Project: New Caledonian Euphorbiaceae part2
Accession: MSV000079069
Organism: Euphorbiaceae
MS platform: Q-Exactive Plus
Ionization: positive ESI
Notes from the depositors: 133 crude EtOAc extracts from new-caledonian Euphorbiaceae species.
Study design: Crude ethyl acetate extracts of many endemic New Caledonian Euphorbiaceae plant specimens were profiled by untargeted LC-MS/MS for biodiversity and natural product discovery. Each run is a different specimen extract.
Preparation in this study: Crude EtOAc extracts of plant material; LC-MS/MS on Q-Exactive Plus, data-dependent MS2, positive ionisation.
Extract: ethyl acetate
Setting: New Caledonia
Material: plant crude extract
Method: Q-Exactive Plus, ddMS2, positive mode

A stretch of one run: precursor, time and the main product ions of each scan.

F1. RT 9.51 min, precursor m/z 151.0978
[151.0976 999; 111.0793 740; 110.0715 473; 124.0870 160; 109.0764 155; 134.0712 119; 67.0296 115; 68.0500 115; 69.0453 96; 83.0608 81]

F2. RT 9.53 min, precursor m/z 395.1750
[98.0967 999; 311.1168 557; 182.1538 154; 312.1199 53; 99.1001 42; 57.0706 34; 96.0812 31; 294.0907 23; 85.0652 22; 395.1755 22]

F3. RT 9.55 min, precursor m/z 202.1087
[161.0821 999; 120.0557 149; 202.1085 146; 79.0296 55; 93.0451 54; 162.0878 52; 179.0928 51; 121.0637 48; 175.0977 36; 134.0715 36]

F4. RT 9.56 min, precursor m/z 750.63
[750.6332 999; 65.8813 10; 465.3566 8; 74.0972 7; 81.0703 7; 617.6500 6]

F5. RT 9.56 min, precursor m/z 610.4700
[610.4730 999; 311.2941 616; 89.0602 85; 312.2972 75; 81.0705 25; 133.0856 25; 57.0706 17; 71.0862 17; 283.2623 14; 95.0859 13]

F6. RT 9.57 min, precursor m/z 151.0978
[151.0977 999; 111.0794 782; 110.0716 462; 124.0870 179; 109.0765 150; 134.0713 122; 68.0501 108; 83.0609 97; 69.0453 89; 84.0561 72]

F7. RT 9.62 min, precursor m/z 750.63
[750.6318 999; 465.3553 14; 311.2959 11]

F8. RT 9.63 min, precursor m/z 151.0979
[151.0976 999; 111.0794 760; 110.0716 483; 124.0871 177; 109.0764 168; 134.0712 122; 68.0501 118; 69.0453 101; 83.0609 93; 67.0297 84]

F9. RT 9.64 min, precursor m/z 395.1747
[98.0968 999; 311.1169 497; 182.1538 165; 63.9691 79; 312.1205 45; 99.1000 39; 96.0813 27; 159.1172 21; 57.0705 17; 85.0651 12]

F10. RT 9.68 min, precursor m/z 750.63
[750.6324 999; 65.4517 15; 465.3553 6]

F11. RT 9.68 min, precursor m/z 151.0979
[151.0976 999; 111.0794 734; 110.0716 421; 124.0870 169; 109.0764 156; 68.0500 107; 134.0712 97; 67.0296 94; 69.0453 91; 83.0608 84]

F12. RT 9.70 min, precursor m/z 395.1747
[98.0968 999; 311.1169 476; 182.1538 159; 63.9719 53; 63.9681 40; 312.1187 39; 99.0997 36; 57.0705 34; 81.0703 21; 395.1742 20]

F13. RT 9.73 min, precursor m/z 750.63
[750.6371 999; 87.0922 9; 81.0704 8; 70.0662 6; 173.1616 6; 574.0826 6; 193.8116 6; 223.7391 5]

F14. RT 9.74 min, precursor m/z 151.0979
[151.0977 999; 111.0794 782; 110.0716 453; 124.0870 171; 109.0764 161; 134.0712 107; 68.0501 106; 67.0297 102; 69.0453 87; 83.0609 84]

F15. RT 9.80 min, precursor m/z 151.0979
[151.0975 999; 111.0793 821; 110.0715 492; 124.0870 170; 109.0763 150; 134.0711 114; 68.0500 109; 67.0296 100; 83.0608 90; 69.0453 86]

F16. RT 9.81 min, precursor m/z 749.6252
[749.6232 999; 65.8827 14; 544.7072 11; 112.0872 10; 85.0765 10; 107.0858 10; 342.6869 10; 73.9690 9; 81.0704 8; 166.9081 7]

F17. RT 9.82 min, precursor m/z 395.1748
[98.0968 999; 311.1170 510; 182.1539 169; 312.1193 55; 57.0705 38; 99.1001 35; 96.0811 25; 395.1736 23; 294.0910 21; 81.0704 21]

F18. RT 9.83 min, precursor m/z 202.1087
[161.0821 999; 120.0557 175; 202.1085 170; 162.0885 63; 93.0451 62; 134.0713 55; 179.0925 51; 79.0295 50; 121.0640 43; 114.9565 35]

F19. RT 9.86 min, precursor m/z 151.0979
[151.0976 999; 111.0793 786; 110.0715 464; 124.0870 164; 109.0763 157; 134.0712 106; 68.0501 100; 69.0453 92; 83.0609 86; 67.0297 80]

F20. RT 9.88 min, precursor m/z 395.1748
[98.0968 999; 311.1169 489; 182.1538 152; 99.1000 42; 312.1204 38; 57.0705 37; 96.0811 31; 395.1736 21; 294.0913 11; 85.0651 11]

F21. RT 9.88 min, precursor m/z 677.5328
[547.3966 999; 548.4003 203; 211.0580 79; 139.0366 71; 435.3047 59; 81.0702 38; 79.0160 36; 65.8843 31; 65.8811 28; 138.0281 27]

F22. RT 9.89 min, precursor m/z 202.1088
[161.0822 999; 202.1086 185; 120.0558 153; 162.0875 68; 93.0451 58; 179.0929 54; 79.0296 51; 134.0713 50; 175.0978 41; 121.0640 40]

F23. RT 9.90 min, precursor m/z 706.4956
[495.2655 999; 439.2027 515; 496.2692 164; 383.1406 120; 551.3281 113; 440.2070 66; 57.0706 54; 552.3320 21]

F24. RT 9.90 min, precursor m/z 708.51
[495.2655 999; 439.2029 533; 496.2690 500; 440.2064 230; 383.1404 129; 551.3275 121; 497.2717 90; 552.3311 61; 57.0706 58; 384.1425 49]

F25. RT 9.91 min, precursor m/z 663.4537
[439.2031 999; 495.2656 943; 383.1404 452; 57.0706 141; 496.2690 136; 440.2066 126; 327.0771 98; 384.1433 44; 551.3262 27; 647.4199 13]

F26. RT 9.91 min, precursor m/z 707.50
[495.2657 999; 439.2030 546; 496.2691 398; 440.2065 181; 383.1407 147; 551.3286 102; 57.0706 66; 552.3317 51; 384.1430 41; 497.2726 37]

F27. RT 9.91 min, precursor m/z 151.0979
[151.0977 999; 111.0794 748; 110.0716 458; 109.0765 146; 124.0871 142; 134.0713 104; 69.0453 96; 68.0501 92; 83.0609 85; 67.0297 77]

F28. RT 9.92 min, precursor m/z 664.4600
[439.2033 999; 495.2659 847; 383.1406 519; 496.2693 480; 440.2067 456; 384.1441 186; 57.0706 181; 327.0776 137; 497.2724 47; 441.2092 36]

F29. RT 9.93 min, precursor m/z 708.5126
[495.2659 999; 496.2693 671; 439.2032 546; 440.2067 298; 497.2724 185; 383.1404 143; 551.3286 115; 57.0707 78; 441.2094 76; 552.3321 74]

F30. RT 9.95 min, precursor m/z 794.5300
[85.0766 999; 86.0799 48; 131.0818 38; 130.1595 20]
